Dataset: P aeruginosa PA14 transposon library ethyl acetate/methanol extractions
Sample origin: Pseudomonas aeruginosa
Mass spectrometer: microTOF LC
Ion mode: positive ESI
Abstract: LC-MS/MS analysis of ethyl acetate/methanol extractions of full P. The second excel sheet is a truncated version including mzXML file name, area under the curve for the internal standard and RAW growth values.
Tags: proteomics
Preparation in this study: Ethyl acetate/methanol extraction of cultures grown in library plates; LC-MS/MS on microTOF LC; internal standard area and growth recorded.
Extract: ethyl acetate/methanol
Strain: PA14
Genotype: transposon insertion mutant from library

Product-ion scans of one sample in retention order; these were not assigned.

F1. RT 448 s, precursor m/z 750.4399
210.1261 7
219.0894 9
233.1092 9
333.0709 10
379.1873 7
393.0008 7
653.3196 8
663.5871 8
693.3505 13
694.3074 5
695.3590 9
696.3603 10
709.3837 100
710.3956 78
711.3911 67
712.4142 16
718.6878 6
724.1832 7

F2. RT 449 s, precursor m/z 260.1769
104.0426 18
140.1725 15
146.0623 22
147.0666 20
158.0740 10
160.0757 13
163.0571 16
172.0826 14
175.0688 100
176.0611 28
186.0507 12
188.0692 27
189.0797 31
250.0067 10
258.1546 11

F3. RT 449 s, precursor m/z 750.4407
219.1082 7
261.1742 5
271.0830 5
313.1492 5
441.2903 6
447.1474 6
507.1816 5
521.2601 6
653.3110 11
654.3262 5
656.3332 7
693.3514 9
694.3432 6
695.3466 11
709.3869 100
710.3851 58
711.3824 67
712.3867 24

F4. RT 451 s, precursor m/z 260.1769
131.0663 10
133.0585 11
146.0664 10
147.0695 27
158.0580 10
159.0773 24
172.0742 7
174.0614 8
175.0651 100
176.0649 10
186.0641 10
188.0748 22
204.0995 8
242.1579 13
258.1511 8

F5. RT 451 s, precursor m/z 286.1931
132.0898 8
146.0642 19
159.0692 9
160.0790 11
174.0530 13
175.0631 75
184.0905 11
186.0571 100
187.0627 14
188.0779 17
201.0876 8
202.0844 7
212.1078 7
268.1838 7
284.1660 11

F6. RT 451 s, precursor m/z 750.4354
219.0956 5
287.1824 4
333.0591 6
334.0718 4
345.1243 4
401.1418 5
419.2130 4
444.2407 5
461.2742 4
616.5091 4
653.3087 4
662.6675 6
693.3625 11
695.3408 6
709.3840 100
710.3919 43
711.3979 27
712.3828 8

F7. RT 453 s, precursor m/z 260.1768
147.0679 32
159.0611 34
171.0890 9
175.0657 100
186.0608 23
188.0650 14
189.0834 19
198.0980 13
200.0675 16
258.1495 9

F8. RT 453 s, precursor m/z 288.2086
142.0653 12
146.0663 17
160.0837 12
162.0574 24
174.0530 12
175.0661 80
176.0636 14
184.0823 9
186.0547 55
187.0604 20
188.0643 13
189.0796 12
200.0675 15
212.1077 11
214.1455 9
229.1168 12
286.0416 8
286.1838 100

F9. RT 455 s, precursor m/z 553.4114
186.0940 3
190.7748 4
229.0396 4
263.2003 7
286.1785 3
296.3051 3
313.1808 100
314.1897 22
315.1685 6
316.2697 3
412.2470 4
472.7475 6
550.6290 22
551.4561 4
551.6239 8

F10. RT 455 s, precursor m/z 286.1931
146.0614 21
147.0771 8
159.0723 9
172.0824 9
174.0529 14
175.0657 40
176.0769 8
186.0565 100
187.0500 19
188.0789 22
189.0883 18
198.0889 9
200.0725 20
201.0694 14
202.0760 11
210.0888 12
265.1963 7

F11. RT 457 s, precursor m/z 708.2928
299.0385 6
315.0542 8
335.0486 4
383.0858 9
385.0800 6
399.0764 6
419.1253 5
433.1239 7
443.0454 4
613.2053 4
651.2111 25
652.2230 6
667.2435 100
667.7545 5
668.2458 36
669.2424 34
670.2512 10
685.2574 5

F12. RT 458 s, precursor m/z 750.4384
158.9726 10
209.1383 6
253.0896 9
317.0522 7
380.1802 7
431.1062 7
617.4998 7
637.6400 7
643.4957 11
653.1194 13
668.2235 7
669.2341 8
671.2427 9
694.3590 8
709.3861 100
710.3939 63
711.3875 54
712.3833 17
